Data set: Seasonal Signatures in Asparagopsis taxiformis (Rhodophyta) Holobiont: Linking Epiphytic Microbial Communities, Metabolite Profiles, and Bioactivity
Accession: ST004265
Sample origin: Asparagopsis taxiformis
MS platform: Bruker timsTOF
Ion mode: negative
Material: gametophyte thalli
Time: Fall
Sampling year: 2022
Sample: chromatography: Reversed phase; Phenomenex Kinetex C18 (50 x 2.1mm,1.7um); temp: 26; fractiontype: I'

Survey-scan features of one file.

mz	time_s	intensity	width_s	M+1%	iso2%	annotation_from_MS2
572.5035	373	9.7e3	6	-	-
574.5015	373	8.8e3	6	-	-
570.5060	373	8.4e3	6	-	-
320.7422	373	4.7e3	6	-	-
318.7442	373	4.6e3	6	-	-
350.8708	373	4.0e3	90	-	-
576.4996	373	3.4e3	4	-	-
568.5076	373	3.2e3	6	-	-
206.1555	374	6.0e3	7	-	-
116.9286	376	1.7e4	292	-	-
292.1924	376	1.3e4	7	24	-	C17H26NO3-
220.1472	376	2.6e3	7	-	-
235.1219	378	3.7e4	6	14	-
221.1552	378	2.0e4	6	12	-
204.9137	379	3.9e3	131	-	-
310.8783	379	3.5e3	86	-	-
188.9396	380	2.6e4	148	-	-
400.8686	380	1.2e4	69	-	-
506.8327	380	3.2e3	68	-	-
162.9604	381	3.5e3	124	-	-
228.9323	382	1.5e4	136	-	-
440.8609	382	5.1e3	67	-	-
294.9043	383	1.2e4	133	-	-
259.1919	384	5.7e3	45	-	-
122.9677	386	9.1e3	130	-	-
244.9062	387	3.1e3	93	-	-
312.9148	388	6.1e3	124	-	-
277.1844	390	1.4e4	10	18	-
575.2537	390	2.6e3	5	-	-
271.2282	396	3.2e3	10	-	-
611.2102	396	3.0e3	6	-	-
527.2539	397	3.1e4	6	26	-	C23H43O11S-
549.2353	397	7.1e3	6	-	-
571.2182	397	4.5e3	6	-	-
771.3389	398	1.4e4	6	50	-
265.1084	398	1.3e4	9	19	-
385.1661	398	5.5e3	12	26	-
421.1424	398	3.8e3	7	-	-
115.0402	398	3.5e3	10	-	-
371.0729	398	2.9e3	6	-	-
445.1870	399	3.7e4	6	26	-
297.1536	399	9.7e3	11	19	-
145.0507	399	7.4e3	8	-	-
425.1584	399	5.4e3	6	-	-
265.1484	401	5.4e4	6	13	4
367.2162	401	8.6e3	9	18	-
334.2059	401	4.0e3	6	-	-
601.2690	403	4.6e3	7	25	-
337.2061	404	7.7e3	6	-	-
263.1331	404	3.0e3	6	-	-
577.2693	404	2.8e3	6	-	-
553.2695	405	1.0e4	7	28	-
291.2005	405	9.7e3	10	21	-
295.2286	406	3.8e3	6	-	-
711.1915	406	2.6e3	6	-	-
529.2581	407	1.4e4	6	30	-
269.1332	407	1.1e4	6	33	-
479.2425	407	2.7e3	5	-	-
269.2131	409	2.9e3	11	-	-
594.9652	411	5.2e3	6	-	-
325.1850	412	1.6e4	13	-	-
563.2704	412	1.1e4	6	32	-
603.2633	412	3.9e3	6	-	-
270.1411	414	5.5e4	8	31	-
311.1693	414	3.8e4	9	19	5	C17H27O3S-
541.2885	414	7.9e3	5	-	-
271.1410	414	7.1e3	8	31	-
351.2217	416	2.6e4	7	22	-
309.1748	416	1.5e4	7	-	-
297.2441	418	2.7e4	7	19	-
381.2324	418	3.4e3	7	-	-
305.2163	419	5.2e3	9	-	-
283.1485	419	2.7e3	7	-	-
392.2484	421	3.2e3	6	-	-
274.1822	421	2.8e3	9	-	-
705.2135	422	6.1e3	12	-	-
503.2402	422	3.5e3	11	-	-
555.2855	424	5.5e5	7	30	9
577.2678	424	4.6e4	9	29	10
481.2578	424	4.0e4	6	26	-	LPG 16:1, C22H43O9P [M-H]-
199.1709	424	2.9e4	6	-	-
599.2493	424	2.4e4	10	30	9
278.1484	424	1.2e4	7	-	-
637.2881	424	7.9e3	7	31	-
705.2933	424	6.5e3	6	-	-
659.2702	424	5.0e3	10	37	-
277.1491	425	9.6e4	7	31	-
639.2419	425	1.1e4	12	28	-
353.2010	425	9.3e3	6	-	-
271.2283	427	5.8e3	5	-	-
312.2550	428	4.2e3	5	-	-
483.2734	429	6.9e4	6	22	5	LPG 16:0, C22H45O9P [M-H]-
325.1850	429	3.4e4	10	21	6
505.2556	429	1.0e4	6	-	-
397.2275	429	5.6e3	6	-	-
527.2374	429	4.5e3	6	-	-
284.6583	429	3.8e3	12	43	-
362.2379	431	6.3e3	6	-	-
293.1794	432	2.3e4	6	17	-
581.3014	432	3.1e3	8	-	-
